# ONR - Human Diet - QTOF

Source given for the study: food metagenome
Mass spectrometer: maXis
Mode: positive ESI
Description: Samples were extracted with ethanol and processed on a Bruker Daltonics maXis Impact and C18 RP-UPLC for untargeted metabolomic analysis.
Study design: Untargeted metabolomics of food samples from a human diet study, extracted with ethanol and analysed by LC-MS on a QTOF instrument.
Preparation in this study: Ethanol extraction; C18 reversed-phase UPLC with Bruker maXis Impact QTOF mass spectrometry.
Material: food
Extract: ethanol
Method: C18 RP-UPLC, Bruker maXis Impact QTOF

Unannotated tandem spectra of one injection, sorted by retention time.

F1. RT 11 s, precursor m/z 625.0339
mz: [393.9708, 455.9880, 475.9946, 477.9895, 540.0060, 558.0173, 622.0288, 623.0323]
intensity: [22, 21, 22, 44, 115, 35, 999, 175]

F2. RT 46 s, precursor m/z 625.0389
mz: [393.9709, 475.9945, 477.9893, 540.0069, 558.0167, 622.0286, 623.0321]
intensity: [24, 24, 45, 115, 36, 999, 174]

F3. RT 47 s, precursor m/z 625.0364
mz: [393.9713, 475.9947, 477.9897, 540.0062, 558.0176, 622.0290, 623.0317]
intensity: [24, 25, 42, 112, 37, 999, 178]

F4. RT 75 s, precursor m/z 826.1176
mz: [146.0618, 188.0696, 189.0740, 203.0518, 203.1355, 205.0975, 206.0974, 621.9459, 622.0287, 623.0351, 644.0051]
intensity: [28, 311, 72, 87, 21, 122, 25, 25, 999, 208, 61]

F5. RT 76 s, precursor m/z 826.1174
mz: [146.0592, 188.0712, 189.0707, 203.0526, 205.0585, 205.0974, 622.0276, 623.0296, 624.0369, 644.0200]
intensity: [27, 266, 36, 65, 20, 130, 999, 183, 24, 38]

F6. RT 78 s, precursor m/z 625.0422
mz: [393.9699, 455.9867, 475.9941, 477.9893, 540.0065, 558.0166, 622.0283, 623.0312]
intensity: [24, 21, 23, 44, 114, 39, 999, 178]

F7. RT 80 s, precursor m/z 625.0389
mz: [393.9713, 455.9882, 475.9943, 477.9890, 540.0058, 558.0155, 622.0287, 623.0319]
intensity: [23, 22, 25, 45, 115, 37, 999, 182]

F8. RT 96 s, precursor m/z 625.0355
mz: [393.9712, 475.9931, 477.9897, 540.0068, 558.0173, 622.0289, 623.0320]
intensity: [21, 21, 42, 108, 37, 999, 176]

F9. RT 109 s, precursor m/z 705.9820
mz: [582.0236, 602.0254, 622.0256, 644.0102, 645.0080, 685.9742, 705.9780]
intensity: [52, 140, 122, 999, 75, 51, 490]

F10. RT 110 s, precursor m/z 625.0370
mz: [393.9709, 475.9943, 477.9896, 540.0062, 558.0172, 622.0286, 623.0323]
intensity: [24, 25, 45, 121, 33, 999, 180]

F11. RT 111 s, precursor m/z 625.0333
mz: [393.9707, 475.9933, 477.9883, 540.0059, 558.0168, 622.0283, 623.0312]
intensity: [22, 23, 41, 110, 36, 999, 179]

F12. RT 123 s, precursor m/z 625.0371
mz: [393.9704, 455.9886, 475.9947, 477.9893, 540.0056, 558.0175, 622.0285, 623.0314]
intensity: [30, 25, 27, 50, 118, 36, 999, 182]

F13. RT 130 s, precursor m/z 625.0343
mz: [393.9705, 455.9872, 475.9943, 477.9892, 540.0059, 558.0164, 622.0285, 623.0312]
intensity: [24, 26, 26, 50, 120, 36, 999, 170]

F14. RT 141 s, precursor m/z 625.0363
mz: [393.9716, 475.9952, 477.9898, 540.0061, 558.0160, 622.0289, 623.0317]
intensity: [23, 21, 39, 109, 32, 999, 180]

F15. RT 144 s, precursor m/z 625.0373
mz: [393.9712, 455.9879, 475.9948, 477.9897, 540.0062, 558.0171, 622.0286, 623.0319]
intensity: [24, 23, 24, 42, 114, 36, 999, 170]

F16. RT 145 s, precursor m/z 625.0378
mz: [393.9713, 455.9870, 475.9939, 477.9898, 540.0057, 558.0177, 622.0287, 623.0320]
intensity: [24, 23, 26, 44, 109, 36, 999, 176]

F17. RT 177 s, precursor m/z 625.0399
mz: [393.9717, 455.9881, 475.9933, 477.9897, 540.0062, 558.0173, 622.0290, 623.0316]
intensity: [23, 24, 26, 49, 112, 36, 999, 180]

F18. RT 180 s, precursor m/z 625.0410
mz: [393.9704, 455.9869, 475.9934, 477.9900, 540.0062, 558.0171, 622.0289, 623.0313]
intensity: [25, 22, 24, 43, 111, 38, 999, 177]

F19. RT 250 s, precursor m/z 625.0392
mz: [393.9714, 455.9881, 475.9933, 477.9891, 540.0067, 558.0172, 622.0288, 623.0317]
intensity: [24, 21, 23, 43, 111, 37, 999, 173]

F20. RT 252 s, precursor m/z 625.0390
mz: [393.9709, 455.9876, 475.9951, 477.9900, 540.0060, 558.0164, 622.0289, 623.0320]
intensity: [21, 21, 21, 40, 104, 32, 999, 176]

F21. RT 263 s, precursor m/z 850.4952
mz: [233.0789, 850.4927]
intensity: [109, 999]

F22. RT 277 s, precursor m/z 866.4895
mz: [622.0274, 866.4899]
intensity: [10, 999]

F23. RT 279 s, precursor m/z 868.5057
mz: [866.4894, 868.5055]
intensity: [11, 999]

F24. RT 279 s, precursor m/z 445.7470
mz: [85.0317, 97.0287, 98.0954, 129.0538, 372.7189, 373.2200, 380.3344, 398.3429, 399.3446, 400.3506, 445.7473]
intensity: [8, 11, 24, 10, 17, 15, 11, 284, 79, 11, 999]

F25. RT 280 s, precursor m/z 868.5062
mz: [868.5057]
intensity: [999]

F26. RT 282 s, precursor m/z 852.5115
mz: [852.5115, 852.9031]
intensity: [999, 8]

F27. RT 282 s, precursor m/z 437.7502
mz: [85.0256, 98.0960, 153.0515, 380.3364, 398.3423, 399.3459, 437.7475]
intensity: [122, 524, 142, 142, 999, 305, 574]

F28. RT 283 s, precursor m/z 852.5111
mz: [852.5103]
intensity: [999]

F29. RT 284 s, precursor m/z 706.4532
mz: [602.0229, 622.0240, 637.2916, 644.0106, 704.4434, 706.4538]
intensity: [18, 15, 13, 114, 12, 999]

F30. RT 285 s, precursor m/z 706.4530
mz: [135.0027, 622.0289, 644.0098, 704.4366, 706.4534]
intensity: [15, 15, 64, 20, 999]
